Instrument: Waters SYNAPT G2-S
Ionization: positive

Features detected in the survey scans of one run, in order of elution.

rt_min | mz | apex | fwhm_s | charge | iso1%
4.11 | 192.931 | 6.4e2 | 72 | - | -
4.11 | 220.931 | 2.3e2 | 33 | - | -
4.11 | 459.233 | 2.3e2 | 48 | - | -
4.11 | 149.954 | 1.4e2 | 48 | - | -
4.17 | 241.069 | 1.6e3 | 16 | - | -
4.17 | 385.845 | 4.2e2 | 44 | - | -
4.17 | 285.880 | 3.3e2 | 97 | - | -
4.17 | 317.853 | 2.8e2 | 31 | - | -
4.17 | 223.132 | 2.0e2 | 28 | - | -
4.24 | 549.184 | 9.4e2 | 23 | - | -
4.24 | 551.179 | 7.2e2 | 23 | - | -
4.24 | 308.868 | 4.4e2 | 61 | - | -
4.24 | 255.061 | 3.4e2 | 28 | - | -
4.24 | 124.087 | 2.8e2 | 28 | - | -
4.24 | 189.946 | 2.5e2 | 128 | - | -
4.24 | 115.979 | 2.4e2 | 120 | - | -
4.24 | 236.167 | 2.4e2 | 56 | - | -
4.24 | 127.975 | 2.2e2 | 97 | - | -
4.24 | 279.158 | 2.1e2 | 84 | - | -
4.30 | 157.084 | 6.3e2 | 48 | - | -
4.30 | 143.981 | 2.7e2 | 184 | - | -
4.30 | 210.114 | 2.4e2 | 48 | - | -
4.30 | 309.165 | 2.2e2 | 61 | - | -
4.30 | 273.886 | 2.1e2 | 36 | - | -
4.30 | 211.928 | 2.0e2 | 97 | - | -
4.30 | 190.954 | 2.0e2 | 56 | - | -
4.36 | 215.127 | 1.5e3 | 35 | - | -
4.36 | 257.140 | 4.7e2 | 31 | - | -
4.36 | 185.928 | 4.1e2 | 108 | - | -
4.36 | 277.102 | 4.0e2 | 28 | - | -
4.36 | 112.967 | 3.7e2 | 92 | - | -
4.36 | 313.879 | 3.3e2 | 36 | - | -
4.36 | 126.960 | 2.9e2 | 112 | - | -
4.36 | 292.856 | 1.8e2 | 20 | - | -
4.36 | 195.123 | 1.5e2 | 28 | - | -
4.44 | 313.162 | 1.1e3 | 16 | - | -
4.44 | 326.984 | 1.0e3 | 15 | - | -
4.44 | 171.100 | 6.7e2 | 28 | - | -
4.44 | 125.096 | 6.0e2 | 15 | - | -
4.44 | 338.011 | 5.6e2 | 15 | - | -
